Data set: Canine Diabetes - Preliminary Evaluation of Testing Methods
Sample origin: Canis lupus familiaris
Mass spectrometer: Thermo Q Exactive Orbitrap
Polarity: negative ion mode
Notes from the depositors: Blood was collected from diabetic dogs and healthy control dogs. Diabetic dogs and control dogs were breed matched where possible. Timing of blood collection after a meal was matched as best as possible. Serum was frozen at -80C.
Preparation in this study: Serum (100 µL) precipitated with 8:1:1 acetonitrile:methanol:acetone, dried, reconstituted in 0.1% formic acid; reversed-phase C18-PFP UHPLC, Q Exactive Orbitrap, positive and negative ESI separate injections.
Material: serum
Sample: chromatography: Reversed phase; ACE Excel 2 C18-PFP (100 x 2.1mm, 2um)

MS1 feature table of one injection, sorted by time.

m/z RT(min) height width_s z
416.094 10.02 2.4e5 4 -
220.968 10.02 2.1e5 6 -
367.213 10.02 1.3e5 2 -
340.075 10.02 1.1e5 3 -
376.107 10.02 9.9e4 3 -
426.049 10.02 9.3e4 3 -
478.064 10.02 8.7e4 4 -
173.118 10.03 4.2e5 3 1
239.091 10.03 1.4e5 4 -
163.063 10.03 1.3e5 47 -
351.018 10.03 1.2e5 5 -
287.059 10.03 8.9e4 6 -
222.965 10.03 7.7e4 3 -
484.273 10.03 6.6e4 2 -
234.965 10.03 3.7e4 5 -
498.290 10.04 4.9e5 4 1
109.041 10.04 3.0e5 70 1
232.101 10.04 2.3e5 3 1
122.036 10.04 2.1e5 59 -
107.036 10.04 2.0e5 67 -
145.052 10.04 1.5e5 37 -
136.052 10.04 1.3e5 70 -
110.036 10.04 1.2e5 69 -
134.036 10.04 1.1e5 64 -
124.052 10.04 1.1e5 67 -
152.047 10.04 9.9e4 50 -
148.052 10.04 9.2e4 59 -
107.025 10.04 9.1e4 37 -
229.144 10.04 8.7e4 2 -
113.036 10.04 8.1e4 67 -
411.239 10.04 8.0e4 5 -
111.020 10.04 7.7e4 77 -
211.097 10.04 7.1e4 3 -
269.140 10.04 7.0e4 4 -
140.047 10.04 6.9e4 39 -
121.052 10.04 6.8e4 79 -
118.041 10.04 6.6e4 86 -
132.057 10.04 6.2e4 66 -
243.033 10.04 6.0e4 4 -
152.979 10.04 5.6e4 52 -
84.009 10.04 5.1e4 43 -
127.051 10.04 4.9e4 78 -
313.002 10.04 4.8e4 5 -
121.041 10.04 4.6e4 76 -
133.052 10.04 4.6e4 68 -
123.020 10.04 4.4e4 67 -
159.067 10.04 4.2e4 60 -
166.062 10.04 3.5e4 57 -
150.031 10.04 3.5e4 29 -
347.244 10.06 2.4e5 3 -
207.070 10.06 8.4e4 3 1
343.140 10.06 5.9e4 6 -
119.025 10.06 4.5e4 82 -
186.041 10.06 4.5e4 3 -
405.192 10.07 2.0e5 3 -
321.005 10.07 1.5e5 6 1
178.051 10.07 1.3e5 3 -
395.163 10.07 1.1e5 3 -
511.172 10.07 1.0e5 3 -
275.006 10.07 7.9e4 5 -
379.083 10.07 5.7e4 5 -
229.018 10.07 5.2e4 6 -
158.036 10.07 5.1e4 6 -
261.985 10.09 4.6e5 7 1
164.927 10.09 4.3e5 83 1
660.342 10.09 1.7e5 4 1
146.961 10.09 1.6e5 84 -
175.959 10.09 1.4e5 84 -
164.957 10.09 7.9e4 85 -
176.960 10.09 5.2e4 125 -
154.899 10.09 3.4e4 50 -
211.134 10.10 1.8e5 3 -
79.957 10.10 4.2e4 6 -
337.142 10.10 3.6e4 4 -
257.139 10.11 1.4e5 4 1
281.010 10.11 1.3e5 5 1
303.127 10.11 1.0e5 5 1
133.065 10.11 9.7e4 5 -
242.943 10.13 4.5e5 84 -
209.118 10.13 2.1e5 3 -
304.914 10.13 9.1e4 51 -
240.913 10.13 7.8e4 12 -
232.915 10.13 7.0e4 50 -
309.101 10.13 6.8e4 5 -
143.035 10.14 6.6e4 5 -
276.127 10.16 1.6e5 9 1
163.113 10.17 1.8e5 4 -
231.100 10.17 1.1e5 4 -
453.177 10.17 4.7e4 5 -
137.036 10.17 4.3e4 43 -
419.228 10.17 3.8e4 4 -
225.023 10.19 6.8e4 6 -
273.088 10.19 4.3e4 4 -
379.013 10.19 3.4e4 5 -
239.002 10.20 2.4e5 6 1
215.039 10.20 7.1e4 13 -
363.201 10.20 5.4e4 5 -
533.130 10.20 4.8e4 3 -
223.097 10.20 3.5e4 5 -
409.223 10.22 1.6e5 3 1
231.070 10.22 8.9e4 6 1
528.294 10.22 8.9e4 3 -
399.194 10.22 5.4e4 3 -
275.023 10.23 3.2e5 5 1
347.244 10.23 1.6e5 3 -
494.258 10.23 6.2e4 5 1
347.153 10.23 4.2e4 6 -
498.290 10.25 4.0e5 6 1
227.090 10.25 1.2e5 4 -
313.075 10.26 4.4e4 5 -
138.020 10.28 2.9e5 5 1
259.028 10.28 1.4e5 5 1
180.900 10.28 1.1e5 84 -
213.113 10.28 1.0e5 4 -
155.071 10.28 4.8e4 7 -
264.013 10.28 4.3e4 9 -
365.124 10.28 3.4e4 3 -
343.140 10.28 3.4e4 4 -
244.995 10.29 4.1e5 5 -
319.130 10.29 1.4e5 3 -
241.018 10.29 1.2e5 12 1
246.990 10.29 3.5e4 5 -
194.082 10.30 1.8e5 3 -
185.118 10.30 1.0e5 3 -
180.030 10.30 3.9e4 9 -
182.897 10.30 3.8e4 83 -
271.155 10.32 1.1e5 3 -
237.023 10.33 3.8e5 6 1
225.113 10.33 3.2e5 4 1
405.205 10.33 2.0e5 4 -
169.087 10.33 1.5e5 4 -
79.956 10.33 9.9e4 6 -
345.060 10.33 9.7e4 5 1
325.202 10.33 9.0e4 4 -
195.103 10.33 7.6e4 3 -
499.186 10.33 6.8e4 3 -
505.203 10.33 6.1e4 3 -
95.952 10.33 5.7e4 6 -
269.040 10.33 4.7e4 5 -
345.228 10.33 4.0e4 3 -
355.016 10.33 3.8e4 6 -
267.044 10.35 1.2e5 6 -
232.967 10.35 1.2e5 5 -
339.043 10.35 1.1e5 6 1
215.128 10.35 9.6e4 4 -
259.155 10.35 6.4e4 4 -
96.960 10.35 6.0e4 20 -
496.274 10.35 5.5e4 5 1
294.063 10.35 4.9e4 5 -
234.965 10.35 3.7e4 6 -
264.033 10.36 4.2e5 5 1
163.076 10.36 2.3e5 4 -
259.064 10.36 1.8e5 5 1
265.108 10.36 1.4e5 4 -
277.018 10.36 9.1e4 7 1
239.038 10.36 8.8e4 6 -
312.091 10.36 4.4e4 5 -
327.217 10.36 3.7e4 4 -
449.276 10.38 9.2e4 5 -
309.134 10.39 3.6e4 4 -
227.038 10.41 2.6e5 6 1
310.931 10.41 1.0e5 51 -
293.140 10.41 5.4e4 3 -
393.195 10.41 5.0e4 5 -
201.113 10.41 3.8e4 9 -
373.169 10.42 1.6e5 5 1
498.290 10.42 1.3e5 5 1
211.098 10.42 9.0e4 3 -
102.949 10.42 6.9e4 86 -
320.886 10.42 4.4e4 82 -
367.213 10.42 4.3e4 6 -
313.003 10.42 4.1e4 6 -
248.129 10.44 1.7e5 3 -
223.098 10.44 1.4e5 3 -
269.012 10.44 6.5e4 6 -
276.127 10.44 5.3e4 5 -
285.134 10.44 3.4e4 3 -
144.943 10.44 3.4e4 82 -
405.177 10.45 1.7e5 3 -
439.247 10.46 1.5e5 4 1
391.198 10.46 4.9e4 5 -
205.062 10.48 3.9e5 3 -
240.912 10.48 5.3e4 9 -
242.910 10.48 3.4e4 7 -
227.129 10.49 1.5e5 6 1
151.040 10.49 1.1e5 4 -
287.186 10.49 6.1e4 4 -
197.996 10.49 5.2e4 4 -
229.144 10.49 4.2e4 4 -
126.905 10.49 4.1e4 4 -
301.072 10.51 7.4e4 3 -
329.233 10.52 1.7e5 4 1
353.233 10.52 1.6e5 4 -
186.980 10.52 3.5e4 8 -
181.087 10.54 3.8e5 5 1
287.140 10.54 1.5e5 4 -
225.113 10.54 6.5e4 5 -
217.064 10.54 3.4e4 4 -
322.966 10.54 3.3e4 5 -
249.023 10.55 1.9e5 8 1
310.164 10.55 1.8e5 3 -
173.118 10.55 1.3e5 3 -
291.018 10.55 7.3e4 5 -
327.127 10.55 6.0e4 5 -
180.079 10.55 5.1e4 5 -
245.049 10.55 3.9e4 6 -
367.140 10.57 2.1e5 3 -
257.176 10.58 1.1e5 4 -
439.247 10.60 1.4e5 4 1
183.102 10.60 1.0e5 5 -
234.984 10.60 9.6e4 6 -
210.041 10.60 5.0e4 6 -
146.939 10.61 4.8e5 84 -
496.274 10.61 5.0e4 7 1
157.087 10.61 3.3e4 17 -
227.129 10.63 1.4e5 6 -
188.933 10.63 4.7e4 84 -
566.277 10.64 4.3e5 4 1
391.213 10.64 1.4e5 3 -
169.087 10.64 1.2e5 4 -
187.098 10.64 7.2e4 4 -
255.033 10.64 6.7e4 7 1
267.088 10.64 5.6e4 3 -
249.112 10.64 5.1e4 3 -
278.143 10.64 3.9e4 5 -
209.118 10.65 2.4e5 4 1
628.247 10.65 6.6e4 5 1
236.129 10.65 6.4e4 3 -
556.248 10.65 5.7e4 4 1
634.264 10.65 4.9e4 5 1
92.025 10.67 1.9e5 118 -
287.223 10.67 3.4e4 4 -
254.997 10.68 3.0e5 6 1
254.093 10.68 2.7e5 4 -
229.054 10.68 1.1e5 7 1
258.916 10.68 8.9e4 83 -
115.040 10.70 4.7e5 4 -
361.127 10.70 1.6e5 4 -
177.092 10.70 1.5e5 4 -
345.155 10.70 1.1e5 4 -
373.169 10.70 8.7e4 5 1
136.910 10.70 4.9e4 84 -
141.092 10.70 4.7e4 4 -
162.068 10.70 3.8e4 5 -
331.158 10.70 3.6e4 6 -
121.944 10.71 3.5e4 46 -
227.129 10.73 1.7e5 3 1
253.018 10.73 1.1e5 6 1
369.156 10.73 6.5e4 6 -
91.030 10.73 3.6e4 50 -
437.216 10.76 1.3e5 4 -
225.150 10.76 1.2e5 4 -
405.205 10.76 6.0e4 4 -
336.657 10.76 4.1e4 12 2
241.144 10.76 3.6e4 9 -
379.139 10.77 5.1e4 4 -
128.960 10.77 4.9e4 83 -
239.129 10.77 3.6e4 8 -
628.247 10.79 8.6e4 4 1
556.249 10.79 7.3e4 4 1
634.264 10.79 6.5e4 5 1
249.023 10.80 3.2e5 6 1
223.098 10.80 8.3e4 4 -
351.218 10.80 6.6e4 3 -
316.122 10.80 4.8e4 4 -
674.322 10.82 4.2e4 14 -
496.274 10.82 4.1e4 7 1
268.995 10.82 3.6e4 6 -
324.903 10.84 1.7e5 5 1
169.087 10.84 8.6e4 4 -
259.064 10.86 2.2e5 6 1
130.041 10.86 1.2e5 60 -
116.025 10.86 1.1e5 114 -
134.007 10.86 7.4e4 3 -
164.084 10.86 3.5e4 4 -
366.114 10.87 4.4e5 4 1
315.117 10.87 3.1e5 4 -
276.145 10.87 2.3e5 2 -
291.037 10.87 1.8e5 5 1
290.095 10.87 1.7e5 3 -
229.144 10.87 1.6e5 3 -
157.064 10.87 1.4e5 3 -
326.128 10.87 1.3e5 3 -
266.116 10.87 1.1e5 3 -
84.081 10.87 1.1e5 3 -
376.069 10.87 1.0e5 4 -
265.108 10.87 7.8e4 3 -
333.145 10.87 7.6e4 3 -
350.069 10.87 5.8e4 3 -
428.085 10.89 1.2e5 4 -
170.986 10.89 9.9e4 5 -
274.940 10.89 6.7e4 6 -
397.167 10.89 6.5e4 9 1
356.086 10.89 5.7e4 3 -
157.052 10.89 5.5e4 77 -
434.102 10.89 5.2e4 4 -
431.228 10.89 4.1e4 5 -
419.265 10.89 4.1e4 4 -
263.002 10.90 4.0e5 6 1
251.038 10.90 3.9e5 6 1
187.134 10.90 1.7e5 4 1
369.155 10.90 9.2e4 4 -
257.176 10.90 7.8e4 4 -
383.134 10.90 7.4e4 3 -
261.022 10.90 4.5e4 7 -
489.103 10.90 4.3e4 2 -
293.013 10.91 3.4e5 6 1
385.133 10.91 5.7e4 6 1
289.106 10.93 1.2e5 3 -
309.171 10.93 7.1e4 3 -
166.087 10.94 2.8e5 3 -
365.210 10.94 1.5e5 3 -
624.313 10.94 1.1e5 7 -
546.297 10.94 8.4e4 7 -
170.944 10.94 7.0e4 82 -
237.077 10.94 6.1e4 3 -
459.191 10.94 5.4e4 3 -
208.098 10.96 3.6e5 3 1
397.221 10.96 3.4e5 3 1
180.973 10.96 3.3e5 84 -
210.947 10.96 2.2e5 7 1
248.960 10.96 1.6e5 84 -
251.128 10.96 1.2e5 3 -
341.142 10.96 1.1e5 7 1
276.085 10.96 3.6e4 3 -
229.144 10.99 3.0e5 3 -
129.976 11.00 1.9e5 31 -
625.316 11.00 3.8e4 5 -
197.963 11.01 8.8e4 26 -
241.144 11.01 6.5e4 8 -
257.176 11.01 5.0e4 3 -
242.082 11.03 6.1e4 4 -
88.988 11.06 1.6e5 20 -
397.221 11.07 3.6e5 4 1
449.276 11.07 3.4e5 5 1
425.182 11.07 2.5e5 3 -
365.210 11.07 1.5e5 4 -
439.247 11.07 1.2e5 4 1
173.118 11.07 7.3e4 11 -
465.208 11.07 5.4e4 4 -
403.270 11.07 5.4e4 5 -
459.192 11.07 5.3e4 4 -
387.192 11.07 5.0e4 4 -
367.207 11.07 4.9e4 4 -
433.281 11.07 4.0e4 4 -
580.326 11.09 6.9e4 4 -
92.928 11.09 6.1e4 31 -
121.944 11.09 4.2e4 31 -
179.071 11.11 1.3e5 4 -
314.053 11.11 4.5e4 6 -
238.932 11.11 4.1e4 31 -
180.080 11.12 9.3e4 4 -
251.129 11.12 6.5e4 4 -
361.187 11.12 5.1e4 4 -
213.150 11.12 4.6e4 5 -
378.918 11.12 4.1e4 31 -
102.957 11.13 4.7e5 83 -
146.966 11.13 1.0e5 32 -
307.130 11.15 2.8e5 3 -
190.051 11.15 1.3e5 3 -
239.060 11.16 1.8e5 4 -
119.947 11.16 1.1e5 31 -
232.985 11.16 5.0e4 4 -
240.060 11.16 3.5e4 3 -
288.145 11.18 2.8e5 4 1
214.072 11.18 1.5e5 4 -
298.943 11.18 9.6e4 6 -
98.024 11.18 6.4e4 16 -
356.133 11.18 4.3e4 4 -
94.925 11.18 3.8e4 31 -
237.074 11.21 1.1e5 4 -
125.097 11.21 7.6e4 4 -
211.134 11.21 7.2e4 4 -
299.186 11.21 4.2e4 4 -
185.118 11.22 3.1e5 8 1
243.102 11.24 4.8e5 3 1
104.954 11.24 1.8e5 83 -
301.111 11.24 6.7e4 6 1
393.167 11.27 7.0e4 4 -
377.200 11.27 6.0e4 6 1
280.168 11.27 3.9e4 16 -
227.129 11.28 3.1e5 4 1
433.280 11.28 3.4e4 4 -
288.145 11.30 2.5e5 4 -
214.072 11.30 1.9e5 4 -
171.066 11.30 1.2e5 4 -
199.097 11.30 6.3e4 4 -
251.129 11.30 5.4e4 4 -
217.160 11.30 5.1e4 4 -
91.030 11.30 3.7e4 34 -
272.186 11.30 3.4e4 14 -
187.134 11.31 2.3e5 4 -
290.197 11.31 1.3e5 15 1
582.341 11.31 8.6e4 4 1
253.145 11.31 6.9e4 3 -
237.113 11.31 5.2e4 4 -
188.952 11.32 8.1e4 4 -
343.047 11.32 7.4e4 5 1
136.895 11.32 4.7e4 31 -
180.078 11.32 4.3e4 7 -
